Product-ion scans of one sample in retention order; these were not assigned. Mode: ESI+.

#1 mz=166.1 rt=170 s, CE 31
105.2/2
118.2/3
119.0/7
120.1/100
121.2/7
123.1/17
124.2/4
131.3/3
132.1/5
133.0/43
134.0/12
135.0/11
136.0/4
137.1/15
138.1/71
139.1/3
147.1/11
148.5/43
149.2/100
151.0/2

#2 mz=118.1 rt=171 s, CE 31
72.1/100

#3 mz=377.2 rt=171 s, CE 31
243.1/100
244.2/12
359.2/13
360.2/3

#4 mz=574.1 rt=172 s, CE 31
185.1/52
186.1/9
314.1/13
317.2/9
415.3/15
446.4/11
484.1/5
494.8/10
500.4/21
501.2/13
502.3/12
506.4/21
507.1/8
512.3/15
513.0/11
516.4/17
517.1/5
523.9/9
530.1/6
535.9/6
537.9/6
544.1/18
545.0/8
550.3/26
551.1/9
552.1/49
553.4/21
554.6/7
555.4/6
556.3/8
557.4/22
558.7/25
559.6/8
562.0/100
563.8/13
564.5/8

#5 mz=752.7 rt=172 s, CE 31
377.3/67
502.9/31
522.4/24
539.0/25
606.4/26
629.3/24
633.6/27
636.8/42
652.3/33
659.7/45
664.8/48
665.8/30
670.7/22
678.4/34
679.2/93
682.2/38
691.8/31
695.4/68
697.6/37
700.4/44
702.3/68
707.2/27
710.5/41
712.8/22
716.6/27
723.0/73
723.8/22
732.1/56
733.4/100
734.2/26
735.6/100
736.3/81
739.6/74
740.5/77
742.2/44
743.6/22

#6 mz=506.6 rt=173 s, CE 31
177.2/24
178.2/4
205.0/26
333.1/12
334.2/2
350.3/2
446.3/3
449.3/5
451.0/100
455.3/77
488.3/4
489.1/2
492.2/2
493.0/3
497.5/10

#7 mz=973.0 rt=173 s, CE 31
729.4/10
845.4/14
892.8/11
896.1/13
896.9/9
897.9/10
900.0/20
907.0/15
917.1/15
919.4/16
920.6/19
923.2/10
924.1/13
925.1/32
928.2/12
928.9/49
929.6/28
930.5/13
932.5/80
939.6/39
940.4/11
942.0/12
942.9/68
943.8/41
944.4/31
945.3/17
946.2/46
947.0/100
949.7/29
950.6/30
956.9/20
957.7/10
958.8/16
960.2/20
961.0/31
962.0/28

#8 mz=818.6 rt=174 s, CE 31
278.1/4
315.2/4
377.3/10
450.3/4
459.9/7
461.0/4
478.2/10
514.1/4
542.1/5
559.2/18
560.3/7
561.3/4
569.2/7
577.2/10
613.0/6
630.3/7
631.3/6
644.8/51
664.2/6
681.6/18
682.5/4
687.5/7
736.5/14
755.6/35
756.9/7
759.5/6
763.7/10
764.4/7
768.4/100
785.1/8
789.5/4
793.6/57
794.6/4
804.6/5
805.4/6
807.2/6

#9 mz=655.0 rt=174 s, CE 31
201.1/5
278.2/3
377.2/5
460.1/2
478.3/5
483.9/15
511.2/4
512.0/2
532.4/3
542.2/2
552.8/6
559.0/6
560.2/4
567.0/4
569.5/2
577.3/5
578.3/2
591.1/3
593.0/2
595.2/6
596.1/3
605.9/5
611.5/5
612.6/2
614.5/2
615.1/9
622.9/5
627.5/4
630.2/7
631.2/4
638.7/3
639.6/3
644.7/100
645.5/13

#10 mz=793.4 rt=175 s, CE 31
332.1/7
377.1/39
378.2/7
431.3/16
448.2/16
449.3/6
459.1/11
476.1/16
547.3/13
569.4/6
638.7/7
644.7/88
645.5/15
662.3/7
664.0/18
681.4/22
682.1/22
687.1/8
687.8/11
699.0/8
736.3/15
737.0/14
739.9/100
741.9/8
743.1/5
755.4/70
756.3/18
758.4/6
759.6/8
768.4/10
771.9/8
773.7/6
775.6/6
779.4/19
780.2/12
781.2/5

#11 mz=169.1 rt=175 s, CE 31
141.1/3
150.1/41
151.1/100

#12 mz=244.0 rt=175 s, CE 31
198.0/100
199.0/3
226.9/7

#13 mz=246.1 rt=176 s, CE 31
199.2/10
200.0/100
201.1/6
229.0/9

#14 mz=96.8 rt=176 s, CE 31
55.0/57
67.4/8
69.1/100
79.1/53
97.1/20

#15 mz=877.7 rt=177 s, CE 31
518.2/53
600.0/10
649.3/14
650.0/9
665.5/26
666.3/23
684.1/15
693.3/61
694.1/33
699.0/23
716.9/27
717.8/16
720.4/13
726.4/100
749.4/16
758.5/10
783.7/11
791.8/92
801.8/11
804.7/15
805.8/11
813.1/13
818.4/12
824.6/20
825.5/10
826.4/11
830.6/28
831.3/50
832.4/29
833.2/24
838.6/11
840.8/34
852.4/14
855.1/12
863.0/10
863.8/26

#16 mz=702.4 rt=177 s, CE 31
268.1/4
396.4/4
414.2/5
444.4/3
485.3/2
509.3/2
513.2/5
518.0/8
519.2/2
592.9/3
599.7/8
600.6/4
641.5/4
644.1/7
645.0/3
649.6/9
654.5/2
655.3/3
657.3/3
658.2/4
661.5/5
664.2/5
665.3/100
666.1/49
667.2/6
673.4/2
678.7/10
681.4/4
682.5/20
683.9/12
684.6/5
687.2/6
688.1/3
689.0/2
690.0/3
693.2/11

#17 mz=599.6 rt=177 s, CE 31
181.1/3
217.2/8
245.0/15
341.1/3
416.2/6
493.4/8
530.1/3
533.9/8
535.1/3
538.5/25
545.0/3
546.1/4
550.0/3
561.1/2
562.3/5
563.1/11
568.1/3
568.7/100
570.6/2
573.3/2
575.6/3
581.6/3
585.6/10
586.4/22
590.4/42

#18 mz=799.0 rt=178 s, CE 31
416.2/14
500.3/9
527.2/11
528.2/11
535.3/12
546.0/16
550.0/20
563.1/20
564.1/11
605.5/14
606.5/15
607.2/10
656.4/9
657.4/10
673.5/25
674.4/24
675.2/12
679.3/11
691.2/24
711.5/30
717.1/48
717.7/47
739.3/32
747.3/23
748.9/13
752.6/19
753.2/28
754.1/18
754.8/28
760.5/37
763.9/15
774.7/13
781.0/16
783.5/15
786.7/57
787.4/100

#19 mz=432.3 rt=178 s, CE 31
415.2/100

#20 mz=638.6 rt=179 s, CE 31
245.1/9
286.2/5
415.2/11
430.4/6
488.4/19
529.2/11
530.3/6
534.9/6
543.1/6
557.7/23
558.4/8
563.9/100
564.6/46
568.1/4
569.2/21
570.2/5
586.3/5
587.3/9
590.6/5
591.5/33
594.9/13
595.8/31
596.5/7
599.9/12
600.9/81
604.5/5
605.5/5
606.6/37
608.8/6
609.5/6
613.0/10
613.9/8
625.0/10
625.8/7
629.4/18
630.2/5

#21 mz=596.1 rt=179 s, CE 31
181.1/4
199.2/3
217.1/13
245.1/34
246.1/2
319.2/4
341.2/3
359.1/6
398.2/4
416.2/10
417.3/3
449.2/3
488.7/18
500.1/3
518.3/4
528.2/5
530.3/11
531.2/3
534.9/47
535.9/2
543.2/4
544.7/3
546.3/11
557.4/3
558.4/8
563.6/100
564.3/93
566.9/3
568.6/3
569.8/4
576.2/6
577.2/3
582.1/8
582.7/56
583.6/3
587.0/71

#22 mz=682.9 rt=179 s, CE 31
235.1/47
236.1/6
263.1/39
319.2/4
334.1/6
430.4/6
449.3/9
487.4/5
493.3/7
549.8/15
560.0/7
562.6/6
568.7/100
569.9/4
578.2/13
599.6/10
605.5/47
606.5/7
608.4/6
611.3/15
612.6/20
616.7/15
617.4/52
637.8/8
642.0/8
647.4/6
648.4/7
649.2/4
660.3/16
662.0/5
667.2/5
667.9/4
669.2/7
671.3/8
673.4/16
674.2/8

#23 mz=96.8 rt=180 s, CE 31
55.1/58
67.1/6
68.1/3
69.1/83
70.1/3
79.2/100

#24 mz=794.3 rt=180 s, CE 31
416.2/9
518.3/10
528.2/7
535.3/7
542.9/12
543.6/9
546.2/12
563.3/18
599.6/11
656.3/10
673.5/20
674.4/21
675.3/12
691.3/19
692.3/6
706.6/19
707.3/9
712.7/56
713.8/8
732.0/13
732.7/13
742.5/10
743.6/8
748.3/25
749.7/30
750.4/11
752.6/7
755.6/23
756.5/12
759.3/8
767.4/11
768.2/9
776.3/10
777.1/8
782.3/100
783.3/23

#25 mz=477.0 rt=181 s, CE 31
217.1/3
245.0/8
259.2/3
268.3/9
282.2/4
314.8/2
323.6/4
328.7/4
332.2/8
337.6/18
338.2/3
346.3/58
347.2/5
350.2/3
416.2/7
417.2/2
418.7/3
423.3/100
424.7/3
449.1/5
450.3/2
450.9/13
451.6/3
455.2/9
466.2/7
466.8/6

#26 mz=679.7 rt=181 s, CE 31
235.1/53
236.2/8
263.1/40
264.0/7
334.3/8
430.2/7
449.3/12
488.9/8
542.7/6
558.2/9
560.1/5
564.0/100
565.0/5
578.2/12
594.7/6
599.3/7
600.7/36
601.6/7
606.7/26
609.2/14
610.0/5
613.7/38
614.6/8
633.6/5
638.3/10
639.0/10
645.2/9
650.1/5
655.7/28
665.5/6
666.5/5
667.7/6
668.3/12
669.1/20
670.1/6
670.7/7

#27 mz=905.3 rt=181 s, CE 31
543.0/7
599.5/6
692.4/5
704.3/5
731.9/9
732.6/5
749.7/8
755.5/4
767.7/5
788.2/7
794.2/9
796.8/4
806.1/5
811.7/22
812.5/7
815.1/6
817.8/52
818.5/8
822.8/6
831.7/4
836.0/14
836.6/6
837.4/4
845.3/100
846.3/24
850.6/4
853.5/9
859.5/24
860.4/8
879.2/8
884.4/5
889.8/5
891.6/10
892.6/5
893.3/35
894.0/16

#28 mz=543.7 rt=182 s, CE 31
235.2/65
236.1/9
263.1/79
264.2/10
334.2/12
346.7/7
375.2/15
403.2/7
423.3/100
426.1/49
426.8/26
430.3/12
434.9/43
440.2/32
441.0/7
447.1/8
448.9/90
450.4/26
451.2/15
455.4/51
456.9/11
487.4/9
488.5/26
492.1/69
493.0/10
495.9/6
504.0/52
504.8/47
506.4/40
512.9/45
513.7/8
521.8/24
526.2/13
530.4/8
532.9/15
534.2/8

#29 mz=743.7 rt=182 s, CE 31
319.1/14
416.2/16
467.6/10
500.1/9
518.3/18
523.9/9
527.4/9
528.1/11
535.2/11
545.4/19
546.1/20
547.0/10
563.2/27
605.5/12
624.3/9
650.8/11
656.5/52
657.4/25
662.0/27
662.7/100
673.3/22
674.3/30
691.2/36
692.3/16
693.5/8
699.5/46
700.2/21
705.4/33
708.4/21
709.3/21
716.8/11
717.6/15
726.0/11
728.3/14
731.7/60
732.5/66

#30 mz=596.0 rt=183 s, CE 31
181.2/3
217.1/9
245.0/24
319.3/3
341.1/3
359.1/3
416.3/6
482.3/2
488.8/7
493.0/4
500.2/4
518.2/5
528.4/4
530.6/7
534.7/20
535.3/17
545.4/4
546.2/6
557.4/6
558.4/5
561.5/3
562.4/7
563.2/17
564.0/100
565.3/4
566.3/4
567.3/4
568.6/39
569.6/10
577.3/3
582.2/14
582.9/24
584.0/3
586.1/13
586.9/42
588.1/3

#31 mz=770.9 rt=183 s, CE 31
452.2/2
453.2/3
600.1/4
608.3/11
609.4/4
649.6/6
663.8/2
664.7/5
678.0/2
683.9/3
687.2/2
687.9/3
692.6/4
693.6/42
695.1/2
699.0/9
707.4/2
716.6/10
717.4/23
720.4/9
724.4/12
725.5/3
726.5/100
746.1/8
748.3/3
749.5/2
758.6/2

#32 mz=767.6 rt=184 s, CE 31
506.9/12
512.0/14
521.0/51
522.0/7
547.9/9
552.7/6
556.5/17
561.7/29
563.1/9
570.2/32
570.9/17
571.6/7
597.5/8
605.9/21
644.8/81
656.4/14
663.5/29
664.3/14
669.8/17
674.2/48
681.6/31
687.5/39
694.8/13
699.0/27
719.1/10
728.0/42
735.5/9
736.4/67
737.3/8
739.9/11
745.4/9
752.0/7
753.2/6
755.4/100
756.1/36
756.9/13

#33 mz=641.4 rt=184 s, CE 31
235.2/71
263.1/60
438.2/20
449.1/24
484.0/18
511.8/20
513.2/59
513.8/75
520.9/33
550.6/74
552.8/14
556.2/22
556.9/16
560.1/13
561.6/18
567.2/14
570.6/100
571.5/23
575.8/26
588.7/17
592.4/18
595.4/26
596.0/28
597.2/13
600.6/26
605.5/33
606.4/16
615.0/51
617.5/14
623.4/19
624.3/77
625.3/21
627.9/31
628.9/13
630.9/13
632.3/14

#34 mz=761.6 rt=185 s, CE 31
315.3/9
377.2/13
450.2/9
460.2/8
478.2/21
479.2/9
493.4/7
559.2/28
560.3/19
562.8/10
568.8/65
577.3/20
605.4/18
606.3/9
611.3/10
612.0/7
630.2/17
631.3/11
648.2/13
660.4/11
674.9/7
679.3/38
680.0/9
706.6/10
707.2/13
711.0/53
711.6/100
712.6/9
717.5/77
718.4/9
739.2/7
745.6/12
746.4/11
747.7/14
748.6/17
749.6/8

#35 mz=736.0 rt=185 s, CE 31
332.2/7
359.2/9
377.1/57
378.2/7
431.1/35
447.5/8
448.3/16
459.1/18
476.1/41
477.2/6
530.3/10
547.2/20
562.5/8
568.5/75
569.1/44
605.3/27
606.4/12
611.0/19
612.0/8
660.4/15
662.2/11
674.1/11
675.1/8
678.0/13
679.0/36
679.8/44
681.0/6
682.7/76
683.5/8
701.4/7
711.3/17
712.3/7
717.5/100
721.0/11
722.9/15
724.0/10

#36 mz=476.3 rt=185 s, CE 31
459.2/100

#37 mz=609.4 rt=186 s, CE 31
201.1/6
278.1/4
316.1/4
377.2/4
426.8/8
430.2/4
437.4/3
478.2/11
495.7/9
509.9/6
532.2/8
533.0/3
538.4/16
550.0/4
559.2/13
560.3/8
561.9/6
562.9/8
564.0/3
565.5/6
566.3/11
568.7/100
569.6/5
570.7/9
577.1/24
578.2/6
583.0/4
589.0/3
590.5/7
591.4/9
595.0/25
596.2/4
597.2/6
598.5/9
599.5/38
600.3/6

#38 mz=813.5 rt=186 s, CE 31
390.0/4
396.2/2
537.9/5
600.1/6
649.7/5
664.0/3
684.0/7
687.3/4
688.0/3
689.5/3
692.9/7
693.5/51
699.0/5
716.9/23
717.8/9
720.5/9
721.2/2
725.9/8
726.6/100
728.2/2
759.0/4
766.0/4
766.8/18
778.3/15
779.5/7
780.5/3
782.8/2
784.0/2
786.6/5
788.5/5
790.8/23
791.5/30
792.4/8

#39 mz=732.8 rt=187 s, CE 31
214.1/8
377.2/52
378.2/11
430.6/13
431.3/22
432.2/8
448.2/21
459.1/21
476.1/39
477.2/12
488.4/8
530.3/17
547.3/20
564.0/94
564.8/17
594.9/7
600.4/16
601.3/26
606.6/24
607.5/13
655.7/21
656.8/29
662.3/11
666.2/10
674.8/100
678.7/10
679.4/99
680.4/11
706.5/10
707.5/13
712.6/62
713.2/41
716.9/14
719.2/21
719.8/10
723.4/14

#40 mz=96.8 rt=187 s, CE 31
55.2/31
68.2/6
69.1/62
79.0/100

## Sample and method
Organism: Rattus norvegicus
Acquired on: Thermo Q Exactive Orbitrap
Method: positive mode, reversed phase C18-PFP
Material: brain tissue
Sample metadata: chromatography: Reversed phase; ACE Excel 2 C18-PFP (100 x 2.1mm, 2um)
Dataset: Cocaine administration and withdrawal
